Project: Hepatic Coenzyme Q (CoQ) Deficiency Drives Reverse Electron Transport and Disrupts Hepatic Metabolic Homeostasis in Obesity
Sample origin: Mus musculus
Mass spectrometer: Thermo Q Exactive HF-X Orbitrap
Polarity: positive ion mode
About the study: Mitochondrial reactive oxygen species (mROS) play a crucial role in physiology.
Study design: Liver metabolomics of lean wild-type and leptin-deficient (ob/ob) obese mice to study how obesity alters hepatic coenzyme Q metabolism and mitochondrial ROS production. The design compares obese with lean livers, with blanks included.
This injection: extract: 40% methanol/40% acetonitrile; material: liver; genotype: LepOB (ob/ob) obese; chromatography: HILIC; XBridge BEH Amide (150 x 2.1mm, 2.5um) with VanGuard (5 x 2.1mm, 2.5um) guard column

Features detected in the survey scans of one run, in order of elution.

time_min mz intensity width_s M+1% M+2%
15.56 90.092 7.4e4 484 - -
15.56 86.061 2.7e4 173 - -
15.56 255.182 2.3e4 10 - -
15.56 154.086 1.6e4 147 - -
15.58 128.071 4.2e4 147 - -
15.58 194.103 3.4e4 14 - -
15.58 189.058 2.1e4 144 - -
15.58 127.076 1.9e4 149 - -
15.58 138.055 1.8e4 147 - -
15.58 132.102 1.8e4 177 - -
15.58 146.081 1.5e4 164 - -
15.58 145.097 1.5e4 81 - -
15.60 430.162 7.8e4 166 - -
15.60 246.181 4.0e4 12 - -
15.60 147.077 2.6e4 23 - -
15.60 130.050 2.4e4 37 - -
15.60 142.948 2.0e4 35 - -
15.63 501.199 3.6e4 50 - -
15.63 235.061 2.9e4 161 - -
15.63 282.052 2.1e4 99 - -
15.63 399.144 1.9e4 61 - -
15.63 90.056 1.8e4 41 - -
15.63 528.199 1.4e4 93 - -
15.65 182.081 1.8e4 68 - -
15.68 243.134 3.4e4 137 - -
15.68 143.082 1.4e4 38 - -
15.70 223.045 9.4e4 74 - -
15.70 337.142 5.3e4 62 - -
15.70 408.180 1.8e4 59 - -
15.70 114.069 1.6e4 15 - -
15.70 346.132 1.5e4 133 - -
15.73 124.087 6.6e4 181 - -
15.73 178.059 2.4e4 22 - -
15.73 266.106 1.6e4 167 - -
15.75 264.037 2.2e4 120 - -
15.75 279.012 1.9e4 67 - -
15.75 371.163 1.9e4 171 - -
15.77 206.152 6.4e4 31 - -
15.77 297.022 2.8e4 155 - -
15.77 572.236 1.9e4 73 - -
15.77 142.086 1.6e4 81 - -
15.82 199.009 8.4e4 142 - -
15.82 330.098 2.6e4 165 - -
15.82 170.118 1.9e4 282 - -
15.84 156.962 3.7e4 143 - -
15.84 226.108 2.0e4 83 - -
15.84 200.201 1.4e4 208 - -
15.87 120.011 4.5e4 96 - -
15.87 283.045 3.3e4 84 - -
15.87 200.059 1.4e4 144 - -
15.89 174.973 7.9e4 140 - -
15.89 220.991 6.7e4 142 - -
15.89 118.065 2.2e4 234 - -
15.89 155.107 1.6e4 144 - -
15.89 403.151 1.5e4 79 - -
15.89 107.086 1.4e4 48 - -
15.92 265.035 1.8e4 71 - -
15.92 264.041 1.5e4 92 - -
15.95 197.989 6.8e4 140 - -
15.95 191.073 2.1e4 137 - -
15.97 282.048 3.9e4 140 - -
15.97 114.114 1.8e4 49 - -
15.99 143.014 1.6e4 139 - -
16.01 131.086 5.0e4 177 - -
16.04 114.069 1.7e4 25 - -
16.04 115.954 1.5e4 127 - -
16.12 150.027 8.0e4 179 - -
16.22 114.069 1.9e4 32 - -
16.22 185.081 1.6e4 153 - -
16.34 161.024 6.5e4 142 - -
16.34 216.036 1.7e4 138 - -
16.36 96.081 2.9e4 174 - -
16.36 87.092 1.5e4 425 - -
16.36 344.114 1.3e4 211 - -
16.39 359.026 6.4e4 147 - -
16.39 341.015 2.1e4 139 - -
16.41 240.001 1.5e5 147 - -
16.48 241.100 2.1e4 209 - -
16.53 241.006 2.4e4 143 - -
16.53 457.161 2.0e4 167 - -
16.58 237.164 5.1e4 167 - -
16.58 182.118 1.4e4 266 - -
16.60 318.975 1.9e4 123 - -
16.60 229.236 1.4e4 163 - -
16.63 132.965 2.4e4 337 - -
16.72 114.069 1.9e4 28 - -
16.75 183.063 2.1e4 170 - -
16.77 225.110 2.6e4 130 - -
16.77 211.094 2.0e4 162 - -
16.77 135.081 1.4e4 122 - -
16.82 114.114 1.9e4 62 - -
16.87 215.949 1.4e4 73 - -
16.89 154.005 1.7e4 82 - -
16.89 266.173 1.4e4 6 - -
16.91 83.086 2.8e4 348 - -
16.93 89.080 4.1e4 359 - -
16.93 114.070 1.8e4 20 - -
16.93 135.102 1.4e4 92 - -
16.98 168.063 1.5e4 144 - -
17.00 175.144 4.1e4 39 - -
17.03 125.016 1.7e4 198 - -
17.03 187.058 1.4e4 107 - -
17.10 125.071 1.5e4 173 - -
17.10 157.080 1.5e4 46 - -
17.12 85.052 1.7e4 143 - -
17.12 199.987 1.4e4 29 - -
17.14 123.117 1.4e4 149 - -
17.17 172.133 1.4e4 149 - -
17.19 124.087 6.8e4 22 - -
17.21 133.080 1.4e4 110 - -
17.23 114.069 1.9e4 22 - -
17.23 136.950 1.6e4 126 - -
17.26 170.926 1.4e4 123 - -
17.28 114.114 1.9e4 62 - -
17.31 119.086 3.9e4 163 - -
17.33 386.890 1.7e4 65 - -
17.35 157.122 2.4e4 150 - -
17.37 208.991 3.3e4 137 - -
17.39 165.022 1.5e4 27 - -
17.42 89.072 3.7e4 681 - -
17.44 224.084 9.7e4 183 - -
17.44 72.081 2.4e4 70 - -
17.49 195.088 4.3e4 159 - -
17.49 226.081 3.5e4 170 - -
17.49 139.112 1.7e4 153 - -
17.51 113.060 2.4e4 183 - -
17.51 114.069 1.9e4 34 - -
17.51 75.056 1.6e4 109 - -
17.54 360.128 2.0e4 161 - -
17.54 275.095 1.6e4 150 - -
17.54 378.960 1.4e4 28 - -
17.54 182.118 1.4e4 69 - -
17.56 163.112 2.1e4 236 - -
17.56 84.045 1.9e4 50 - -
17.56 325.143 1.7e4 155 - -
17.56 281.172 1.7e4 35 - -
17.58 101.116 3.6e4 407 - -
17.58 239.128 2.1e4 160 - -
17.58 303.087 1.9e4 182 - -
17.58 97.065 1.9e4 156 - -
17.58 326.935 1.5e4 91 - -
17.58 113.071 1.5e4 183 - -
17.60 187.004 1.9e4 32 - -
17.60 225.087 1.6e4 149 - -
17.63 245.078 2.4e4 151 - -
17.63 115.089 1.9e4 183 - -
17.63 277.201 1.6e4 92 - -
17.65 254.975 6.2e4 147 - -
17.65 352.909 4.2e4 98 - -
17.65 317.978 3.0e4 62 - -
17.65 292.127 1.9e4 159 - -
17.65 167.107 1.7e4 150 - -
17.65 298.968 1.5e4 30 - -
17.67 274.932 7.7e4 110 - -
17.67 298.187 3.4e4 27 - -
17.67 316.904 2.3e4 145 - -
17.67 294.923 2.1e4 146 - -
17.67 394.956 2.1e4 105 - -
17.67 109.102 2.0e4 147 - -
17.67 332.953 1.8e4 99 - -
17.67 257.100 1.6e4 134 - -
17.70 229.050 1.5e5 147 9 -
17.70 231.066 1.1e5 149 - -
17.70 263.056 7.6e4 153 - -
17.70 163.075 5.7e4 166 - -
17.70 420.332 4.7e4 23 - -
17.70 247.227 4.1e4 146 - -
17.70 261.076 4.0e4 170 - -
17.70 327.008 2.4e4 163 - -
17.70 329.005 2.4e4 161 - -
17.70 353.266 2.0e4 17 - -
17.70 287.221 1.8e4 45 - -
17.70 241.104 1.7e4 163 - -
17.70 233.175 1.7e4 149 - -
17.70 278.105 1.6e4 323 - -
17.70 304.248 1.4e4 17 - -
17.70 250.178 1.4e4 40 - -
17.73 316.979 1.7e5 133 - -
17.73 301.141 1.6e5 126 16 -
17.73 335.125 6.2e4 89 - -
17.73 171.138 5.6e4 157 - -
17.73 276.196 3.6e4 45 - -
17.73 199.169 3.1e4 57 - -
17.73 274.894 2.6e4 155 - -
17.73 195.099 2.1e4 92 - -
17.73 111.117 1.4e4 145 - -
17.75 91.055 8.5e4 149 - -
17.75 130.967 5.1e4 210 - -
17.75 149.060 5.0e4 157 - -
17.75 224.095 3.9e4 329 - -
17.75 259.061 3.6e4 165 - -
17.75 75.100 1.9e4 162 - -
17.75 286.968 1.8e4 98 - -
17.75 101.060 1.7e4 187 - -
17.75 114.070 1.7e4 37 - -
17.75 152.126 1.6e4 238 - -
17.75 121.029 1.5e4 182 - -
17.77 207.159 2.7e4 159 - -
17.77 228.196 2.1e4 152 - -
17.77 95.086 1.9e4 160 - -
